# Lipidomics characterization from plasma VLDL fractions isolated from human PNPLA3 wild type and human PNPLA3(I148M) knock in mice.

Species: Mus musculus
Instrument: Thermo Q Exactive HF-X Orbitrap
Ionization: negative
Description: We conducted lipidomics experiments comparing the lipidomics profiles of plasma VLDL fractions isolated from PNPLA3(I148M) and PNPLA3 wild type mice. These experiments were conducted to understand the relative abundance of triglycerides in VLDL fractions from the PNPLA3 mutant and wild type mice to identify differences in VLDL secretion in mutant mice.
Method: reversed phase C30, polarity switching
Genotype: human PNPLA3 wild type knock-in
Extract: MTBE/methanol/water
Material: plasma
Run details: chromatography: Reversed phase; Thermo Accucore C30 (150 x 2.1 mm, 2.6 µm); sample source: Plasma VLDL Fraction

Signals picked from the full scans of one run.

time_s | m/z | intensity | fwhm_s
764 | 826.563 | 6.3e6 | 10
766 | 225.897 | 3.9e5 | 5
766 | 233.931 | 3.3e5 | 9
767 | 235.926 | 4.3e6 | 10
767 | 231.932 | 1.3e6 | 7
767 | 212.911 | 1.1e6 | 42
767 | 352.854 | 4.7e5 | 10
769 | 852.578 | 8.1e5 | 11
773 | 249.045 | 1.2e6 | 67
775 | 248.943 | 4.0e5 | 13
775 | 306.106 | 3.9e5 | 71
776 | 249.007 | 4.2e5 | 9
779 | 802.563 | 1.1e7 | 10
779 | 870.550 | 5.5e5 | 10
783 | 249.041 | 6.4e5 | 31
784 | 828.578 | 8.9e5 | 11
784 | 249.050 | 8.4e5 | 8
787 | 248.941 | 4.4e5 | 13
789 | 249.002 | 4.1e5 | 15
796 | 584.907 | 3.5e5 | 56
798 | 426.968 | 1.4e6 | 18
798 | 248.904 | 9.3e5 | 6
798 | 371.119 | 4.6e5 | 19
798 | 249.009 | 3.7e5 | 8
798 | 316.096 | 3.5e5 | 25
799 | 737.585 | 1.4e6 | 10
799 | 880.618 | 3.4e5 | 10
799 | 934.585 | 3.4e5 | 11
800 | 865.594 | 2.3e6 | 12
800 | 329.108 | 2.3e6 | 21
800 | 504.901 | 4.4e5 | 17
800 | 1550.212 | 4.2e5 | 7
800 | 787.578 | 3.4e5 | 10
801 | 797.607 | 5.7e7 | 10
801 | 502.904 | 4.4e5 | 12
801 | 572.888 | 3.9e5 | 70
801 | 552.878 | 3.7e5 | 14
801 | 468.942 | 3.4e5 | 14
802 | 796.601 | 3.8e6 | 10
802 | 518.916 | 3.8e5 | 18
803 | 555.499 | 3.4e5 | 17
803 | 885.552 | 7.1e5 | 7
803 | 933.582 | 6.8e5 | 13
804 | 828.579 | 6.3e5 | 10
805 | 249.006 | 3.4e5 | 6
813 | 248.902 | 1.1e6 | 12
813 | 248.954 | 5.8e5 | 4
816 | 249.006 | 4.1e5 | 11
816 | 248.949 | 3.5e5 | 79
819 | 709.554 | 3.6e6 | 7
819 | 248.898 | 9.4e5 | 8
825 | 248.943 | 4.5e5 | 21
828 | 248.898 | 7.6e5 | 4
828 | 757.648 | 5.8e5 | 63
829 | 346.872 | 4.8e5 | 5
829 | 348.870 | 3.4e5 | 4
835 | 663.570 | 6.6e5 | 100
847 | 878.594 | 1.3e6 | 9
849 | 248.941 | 3.7e5 | 5
850 | 248.905 | 6.9e5 | 9
850 | 249.002 | 3.7e5 | 4
851 | 778.563 | 4.5e5 | 12
855 | 249.050 | 7.2e5 | 11
857 | 804.578 | 4.3e6 | 11
857 | 249.042 | 7.8e5 | 4
857 | 248.943 | 3.7e5 | 21
859 | 249.045 | 1.1e6 | 38
860 | 659.468 | 3.7e5 | 88
866 | 1141.847 | 5.6e5 | 18
867 | 248.897 | 6.3e5 | 3
869 | 1027.869 | 1.7e7 | 19
869 | 1045.862 | 5.0e5 | 18
870 | 483.443 | 6.3e5 | 236
870 | 1142.849 | 4.3e5 | 19
870 | 1025.851 | 3.6e5 | 17
870 | 1020.842 | 3.6e5 | 19
871 | 439.416 | 5.7e5 | 209
872 | 854.594 | 4.0e6 | 10
873 | 1095.856 | 2.4e6 | 19
873 | 1007.900 | 2.1e6 | 18
873 | 1075.887 | 4.6e5 | 17
873 | 346.872 | 4.1e5 | 4
873 | 249.964 | 3.8e5 | 29
873 | 1017.840 | 1.4e6 | 19
876 | 1044.859 | 7.0e5 | 19
877 | 249.049 | 7.4e5 | 11
879 | 249.042 | 8.1e5 | 4
885 | 830.594 | 4.6e6 | 10
886 | 249.045 | 1.1e6 | 12
886 | 249.007 | 4.2e5 | 9
887 | 766.541 | 5.8e5 | 7
891 | 346.872 | 5.3e5 | 4
891 | 348.870 | 3.8e5 | 6
894 | 249.042 | 6.3e5 | 7
895 | 248.942 | 4.0e5 | 25
895 | 249.002 | 4.5e5 | 5
901 | 742.542 | 4.6e5 | 12
902 | 249.006 | 3.6e5 | 6
904 | 249.042 | 7.7e5 | 5
910 | 248.941 | 4.5e5 | 7
910 | 346.872 | 3.7e5 | 5
910 | 212.911 | 1.0e6 | 5
910 | 856.609 | 4.3e5 | 12
913 | 249.007 | 3.4e5 | 9
918 | 257.940 | 5.4e5 | 204
919 | 248.903 | 1.0e6 | 28
920 | 248.943 | 4.1e5 | 12
929 | 249.006 | 3.5e5 | 10
931 | 248.906 | 5.7e5 | 8
932 | 249.046 | 1.0e6 | 54
932 | 228.906 | 4.9e5 | 10
935 | 248.943 | 4.2e5 | 13
937 | 248.958 | 1.1e6 | 193
942 | 248.904 | 9.0e5 | 6
946 | 249.002 | 4.1e5 | 5
950 | 685.591 | 4.0e5 | 37
952 | 248.900 | 1.0e6 | 16
959 | 832.610 | 5.8e5 | 12
960 | 249.049 | 8.4e5 | 6
960 | 855.662 | 3.4e5 | 11
961 | 248.944 | 4.3e5 | 18
961 | 249.007 | 4.2e5 | 12
964 | 248.898 | 7.9e5 | 9
967 | 453.432 | 6.9e5 | 198
968 | 248.903 | 1.0e6 | 6
969 | 249.002 | 3.8e5 | 20
976 | 233.931 | 3.5e5 | 5
982 | 248.941 | 4.4e5 | 10
983 | 248.897 | 8.3e5 | 9
988 | 249.007 | 3.6e5 | 10
990 | 346.872 | 4.0e5 | 3
992 | 248.964 | 1.7e6 | 15
1002 | 249.051 | 5.2e5 | 7
1009 | 248.963 | 1.9e6 | 10
1015 | 500.786 | 7.4e5 | 6
1018 | 249.046 | 1.1e6 | 133
1018 | 248.942 | 4.8e5 | 16
1018 | 249.002 | 4.3e5 | 5
1024 | 713.622 | 3.6e6 | 16
1024 | 511.474 | 9.6e5 | 146
1025 | 693.653 | 5.5e5 | 14
1025 | 715.629 | 5.0e5 | 15
1025 | 703.593 | 3.8e5 | 16
1026 | 857.678 | 1.5e6 | 10
1027 | 781.610 | 1.4e6 | 15
1027 | 827.601 | 3.4e5 | 16
1028 | 248.905 | 8.5e5 | 32
1029 | 714.625 | 1.8e6 | 15
1029 | 249.006 | 4.7e5 | 4
1029 | 983.842 | 4.8e5 | 7
1029 | 468.451 | 3.7e5 | 111
1030 | 248.902 | 1.1e6 | 101
1030 | 249.050 | 6.7e5 | 12
1031 | 248.940 | 4.0e5 | 3
1033 | 497.459 | 3.8e5 | 114
1036 | 248.945 | 4.7e5 | 4
1036 | 249.007 | 4.2e5 | 6
1040 | 831.662 | 5.3e5 | 10
1043 | 512.478 | 4.2e5 | 125
1043 | 467.448 | 1.1e6 | 138
1045 | 249.050 | 6.8e5 | 22
1048 | 248.943 | 4.1e5 | 18
1049 | 248.898 | 9.3e5 | 37
1049 | 249.002 | 3.5e5 | 5
1062 | 983.842 | 1.1e6 | 6
1063 | 248.905 | 6.2e5 | 6
1064 | 249.006 | 3.4e5 | 7
1070 | 249.002 | 3.8e5 | 6
1071 | 481.464 | 1.2e6 | 143
1071 | 248.941 | 3.7e5 | 5
1076 | 248.945 | 4.0e5 | 9
1077 | 482.467 | 4.4e5 | 118
1079 | 249.007 | 3.4e5 | 10
1079 | 1011.874 | 5.2e6 | 5
1079 | 991.905 | 9.5e5 | 6
1079 | 1079.861 | 8.9e5 | 6
1079 | 1001.845 | 4.6e5 | 5
1080 | 248.962 | 5.3e6 | 150
1082 | 248.949 | 3.4e5 | 20
1085 | 525.490 | 5.0e5 | 104
1086 | 242.944 | 6.7e5 | 451
1087 | 248.943 | 3.6e5 | 8
1089 | 741.654 | 4.7e5 | 9
1091 | 249.007 | 4.0e5 | 4
1097 | 248.941 | 3.6e5 | 8
1100 | 248.896 | 5.6e5 | 13
1104 | 249.002 | 3.7e5 | 13
1110 | 1011.874 | 9.1e6 | 6
1110 | 1079.861 | 1.3e6 | 6
1110 | 539.506 | 1.2e6 | 129
1110 | 1001.845 | 7.1e5 | 7
1110 | 1028.867 | 6.9e5 | 9
1111 | 991.905 | 1.1e6 | 6
1111 | 248.900 | 1.0e6 | 26
1115 | 1310.124 | 3.6e6 | 5
1115 | 1290.155 | 5.0e5 | 6
1115 | 1378.111 | 3.9e5 | 7
1116 | 249.049 | 7.9e5 | 11
1116 | 540.509 | 4.6e5 | 128
1116 | 249.006 | 4.0e5 | 12
1118 | 248.949 | 3.4e5 | 10
1121 | 496.483 | 5.0e5 | 111
1121 | 248.940 | 3.8e5 | 5
1122 | 249.046 | 9.9e5 | 17
1122 | 248.896 | 5.2e5 | 4
1123 | 248.899 | 1.0e6 | 17
1125 | 249.006 | 3.8e5 | 6
1126 | 230.047 | 6.0e5 | 551
1132 | 248.902 | 1.1e6 | 27
1137 | 248.942 | 3.7e5 | 6
1145 | 495.479 | 1.3e6 | 131
1147 | 509.495 | 1.4e6 | 123
1147 | 567.537 | 1.1e6 | 138
1147 | 553.523 | 5.3e5 | 108
1147 | 249.006 | 4.1e5 | 15
1148 | 249.041 | 5.9e5 | 8
1149 | 694.637 | 4.0e5 | 5
1154 | 249.006 | 3.4e5 | 4
1158 | 249.002 | 3.4e5 | 10
1159 | 248.940 | 3.8e5 | 9
1159 | 229.044 | 7.8e6 | 987
1164 | 248.905 | 7.5e5 | 19
1164 | 568.541 | 4.5e5 | 130
1171 | 248.901 | 1.1e6 | 27
1171 | 249.050 | 7.1e5 | 9
1177 | 248.943 | 3.4e5 | 12
1181 | 524.514 | 5.5e5 | 98
1201 | 537.526 | 1.3e6 | 102
1201 | 248.897 | 8.5e5 | 31
1202 | 523.510 | 1.2e6 | 131
1206 | 294.982 | 3.9e5 | 684
1207 | 248.945 | 4.2e5 | 36
1208 | 249.006 | 4.3e5 | 26
1214 | 581.556 | 4.7e5 | 84
1214 | 249.049 | 9.1e5 | 16
1216 | 249.042 | 7.6e5 | 5
1219 | 248.901 | 1.2e6 | 17
1225 | 551.542 | 1.2e6 | 110
1225 | 1592.377 | 3.6e5 | 6
1227 | 595.569 | 1.1e6 | 132
1228 | 248.903 | 1.0e6 | 9
1230 | 249.047 | 1.1e6 | 5
1230 | 248.896 | 6.1e5 | 6
1232 | 995.883 | 8.7e5 | 5
1233 | 552.877 | 3.7e5 | 144
1234 | 249.049 | 8.3e5 | 4
1239 | 596.572 | 4.7e5 | 103
1240 | 552.545 | 5.3e5 | 104
1241 | 248.905 | 5.7e5 | 5
1241 | 249.045 | 1.2e6 | 18
1242 | 248.941 | 4.7e5 | 49
1244 | 249.002 | 5.0e5 | 17
1244 | 248.949 | 3.7e5 | 8
1245 | 565.558 | 1.2e6 | 110
1246 | 1294.129 | 5.9e5 | 6
1246 | 502.904 | 4.7e5 | 168
1251 | 598.549 | 4.0e5 | 117
1252 | 353.955 | 3.7e5 | 5
1253 | 583.530 | 3.7e6 | 322
1253 | 504.901 | 5.1e5 | 307
1253 | 516.919 | 4.0e5 | 146
1253 | 609.586 | 3.9e5 | 89
1254 | 623.600 | 8.9e5 | 159
1254 | 566.561 | 5.1e5 | 76
1255 | 249.006 | 4.7e5 | 43
1255 | 248.945 | 4.3e5 | 30
1257 | 249.041 | 6.6e5 | 13
1258 | 624.604 | 4.3e5 | 105
1260 | 248.897 | 7.7e5 | 8
1266 | 248.904 | 9.6e5 | 16
1270 | 248.898 | 1.1e6 | 11
1273 | 688.959 | 4.5e5 | 152
1275 | 520.911 | 4.3e6 | 15
1275 | 612.565 | 1.6e6 | 280
1275 | 248.901 | 1.3e6 | 11
1275 | 579.573 | 1.1e6 | 123
1275 | 569.515 | 9.3e5 | 330
1276 | 555.499 | 3.8e6 | 378
1276 | 403.093 | 6.7e5 | 502
1276 | 452.924 | 6.6e5 | 13
1276 | 413.091 | 3.4e5 | 16
1277 | 384.936 | 5.3e6 | 15
1277 | 249.964 | 1.8e6 | 11
1277 | 357.065 | 7.2e5 | 16
1277 | 263.986 | 6.9e5 | 10
1277 | 331.973 | 5.5e5 | 7
1277 | 248.943 | 4.4e5 | 11
1277 | 585.536 | 4.2e5 | 80
1277 | 306.919 | 4.0e5 | 10
1277 | 253.145 | 3.6e5 | 305
1278 | 280.940 | 4.4e6 | 49
1278 | 611.562 | 3.4e6 | 302
1278 | 312.043 | 2.3e6 | 27
1278 | 316.948 | 1.3e6 | 11
1278 | 249.046 | 1.2e6 | 20
1278 | 541.484 | 1.0e6 | 327
1278 | 597.547 | 8.8e5 | 302
1278 | 353.955 | 4.9e5 | 9
1278 | 330.112 | 3.4e5 | 15
1279 | 249.042 | 8.1e5 | 6
1280 | 518.916 | 5.2e5 | 152
1288 | 249.047 | 1.1e6 | 10
1292 | 248.903 | 1.1e6 | 12
1292 | 593.589 | 1.0e6 | 118
1294 | 249.042 | 7.7e5 | 12
1298 | 249.046 | 1.2e6 | 43
1299 | 249.006 | 4.7e5 | 32
1300 | 212.911 | 5.4e5 | 6
1301 | 248.944 | 4.0e5 | 32
1308 | 248.898 | 9.3e5 | 12
1313 | 607.605 | 1.1e6 | 101
1314 | 797.604 | 3.4e5 | 64
1315 | 640.596 | 1.2e6 | 140
1315 | 608.608 | 4.5e5 | 74
1315 | 772.959 | 3.4e5 | 93
1321 | 248.900 | 1.1e6 | 5
1323 | 622.624 | 5.3e5 | 58
1324 | 249.002 | 3.8e5 | 15
1325 | 248.904 | 1.0e6 | 4
1326 | 621.620 | 1.1e6 | 78
1328 | 248.898 | 8.4e5 | 6
1330 | 626.581 | 3.5e5 | 132
1336 | 639.593 | 2.4e6 | 295
1337 | 696.660 | 9.8e5 | 106
1337 | 669.630 | 3.7e5 | 151
1338 | 249.041 | 7.7e5 | 8
1343 | 725.643 | 9.2e5 | 323
1345 | 248.945 | 4.0e5 | 42
1349 | 726.647 | 4.8e5 | 298
1349 | 613.567 | 4.0e5 | 186
1350 | 426.968 | 6.5e6 | 90
1350 | 667.625 | 2.1e6 | 279
1350 | 249.046 | 1.2e6 | 4
1350 | 248.897 | 8.1e5 | 7
1351 | 724.691 | 8.8e5 | 218
1351 | 625.578 | 6.6e5 | 143
1356 | 249.051 | 4.0e5 | 4
1360 | 723.688 | 1.4e6 | 247
1360 | 249.045 | 1.1e6 | 7
1360 | 751.719 | 1.1e6 | 223
1360 | 695.656 | 1.8e6 | 251
1360 | 668.628 | 1.1e6 | 109
1360 | 248.904 | 1.1e6 | 4
1360 | 780.754 | 5.3e5 | 208
1360 | 249.002 | 4.2e5 | 18
1362 | 427.972 | 6.4e5 | 90
1365 | 779.751 | 8.4e5 | 218
1366 | 248.901 | 1.2e6 | 8
1366 | 248.940 | 4.6e5 | 39
1367 | 249.042 | 8.3e5 | 9
1368 | 289.116 | 1.9e6 | 287
1368 | 248.985 | 1.7e6 | 74
1368 | 357.104 | 2.9e7 | 10
1368 | 315.093 | 6.5e6 | 11
1368 | 343.088 | 2.4e6 | 8
1368 | 316.948 | 1.9e6 | 8
1368 | 730.621 | 1.6e6 | 208
1368 | 265.071 | 1.5e6 | 10
1368 | 677.683 | 1.2e6 | 16
1368 | 635.636 | 1.2e6 | 68
1368 | 707.694 | 1.1e6 | 41
1368 | 306.106 | 1.1e6 | 25
1368 | 226.979 | 1.0e6 | 593
1368 | 452.924 | 1.0e6 | 9
1368 | 651.632 | 9.8e5 | 10
1368 | 679.663 | 9.4e5 | 75
1368 | 281.084 | 9.3e5 | 12
1368 | 735.725 | 7.2e5 | 22
1368 | 495.479 | 7.2e5 | 10
1368 | 481.464 | 6.4e5 | 201
1368 | 453.432 | 6.4e5 | 55
1368 | 331.973 | 6.0e5 | 7
1368 | 353.955 | 5.1e5 | 9
1368 | 483.443 | 4.7e5 | 30
1368 | 735.583 | 4.5e5 | 193
1368 | 721.711 | 4.4e5 | 6
1368 | 343.124 | 4.1e5 | 11
1368 | 817.840 | 4.0e5 | 8
1368 | 588.899 | 3.7e5 | 11
1368 | 413.091 | 3.5e5 | 9
1368 | 374.907 | 3.4e5 | 9
1368 | 442.895 | 3.4e5 | 11
1369 | 248.962 | 3.9e7 | 8
1369 | 286.066 | 2.7e6 | 10
1369 | 649.652 | 1.5e6 | 46
1369 | 371.119 | 8.9e5 | 9
1369 | 263.986 | 7.8e5 | 10
1369 | 733.746 | 6.7e5 | 12
1369 | 467.448 | 6.2e5 | 99
1369 | 509.495 | 5.5e5 | 33
1369 | 439.416 | 5.4e5 | 187
1369 | 372.114 | 5.0e5 | 10
1369 | 763.757 | 4.8e5 | 10
1369 | 317.082 | 4.3e5 | 7
1369 | 299.098 | 4.0e5 | 18
1369 | 369.103 | 3.8e5 | 5
1369 | 272.051 | 3.7e5 | 11
1370 | 745.612 | 4.1e6 | 250
1370 | 383.080 | 1.5e6 | 18
1370 | 663.668 | 1.4e6 | 26
